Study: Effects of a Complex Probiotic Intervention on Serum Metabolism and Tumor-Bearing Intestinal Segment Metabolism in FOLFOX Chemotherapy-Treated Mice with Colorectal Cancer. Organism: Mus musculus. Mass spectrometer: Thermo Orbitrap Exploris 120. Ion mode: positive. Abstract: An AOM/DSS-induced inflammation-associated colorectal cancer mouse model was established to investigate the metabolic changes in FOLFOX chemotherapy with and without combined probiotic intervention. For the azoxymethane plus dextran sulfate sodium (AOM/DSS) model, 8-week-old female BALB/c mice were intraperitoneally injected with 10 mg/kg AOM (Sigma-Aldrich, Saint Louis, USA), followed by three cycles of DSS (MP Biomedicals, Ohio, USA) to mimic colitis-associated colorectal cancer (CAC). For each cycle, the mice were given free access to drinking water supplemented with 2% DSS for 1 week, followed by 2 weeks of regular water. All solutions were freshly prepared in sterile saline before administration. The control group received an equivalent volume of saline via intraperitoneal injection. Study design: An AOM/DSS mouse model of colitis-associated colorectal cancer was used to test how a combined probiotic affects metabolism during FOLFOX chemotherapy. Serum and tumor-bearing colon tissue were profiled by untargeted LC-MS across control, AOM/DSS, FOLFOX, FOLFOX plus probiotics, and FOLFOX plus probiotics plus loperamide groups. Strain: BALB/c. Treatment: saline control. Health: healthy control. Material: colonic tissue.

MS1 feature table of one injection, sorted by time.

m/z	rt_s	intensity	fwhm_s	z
133.080	230	2.7e5	23	-
231.098	230	2.5e5	3	-
178.992	230	2.4e5	5	-
395.033	230	2.3e5	5	-
162.076	231	2.6e6	3	-
112.087	231	1.4e6	11	-
324.097	231	1.3e6	3	-
299.160	231	1.1e6	4	-
417.271	231	6.0e5	3	-
243.037	231	5.8e5	3	-
175.108	231	5.6e5	4	-
265.020	231	5.4e5	3	-
579.287	231	3.5e5	3	-
158.081	231	3.5e5	5	-
287.001	231	2.4e5	3	-
144.065	231	2.4e5	3	-
220.118	231	2.3e6	3	-
320.056	231	2.2e6	3	-
331.209	231	2.0e6	4	1
225.207	231	1.3e6	49	-
156.102	231	1.2e6	4	-
286.043	231	9.6e5	3	-
165.051	231	8.4e5	104	-
499.182	231	8.4e5	3	-
487.262	231	7.3e5	3	-
430.205	231	6.9e5	4	-
389.214	231	6.3e5	4	-
206.055	231	5.6e5	3	-
441.062	231	5.1e5	3	-
441.156	231	4.6e5	3	-
156.149	231	4.2e5	16	-
291.076	231	3.8e5	3	-
324.046	231	3.7e5	5	-
245.150	231	3.5e5	3	-
303.130	231	3.4e5	4	-
402.246	231	3.2e5	8	-
284.052	231	2.8e5	5	-
140.118	231	2.7e5	49	-
293.091	231	2.6e5	3	-
112.039	231	2.6e5	9	-
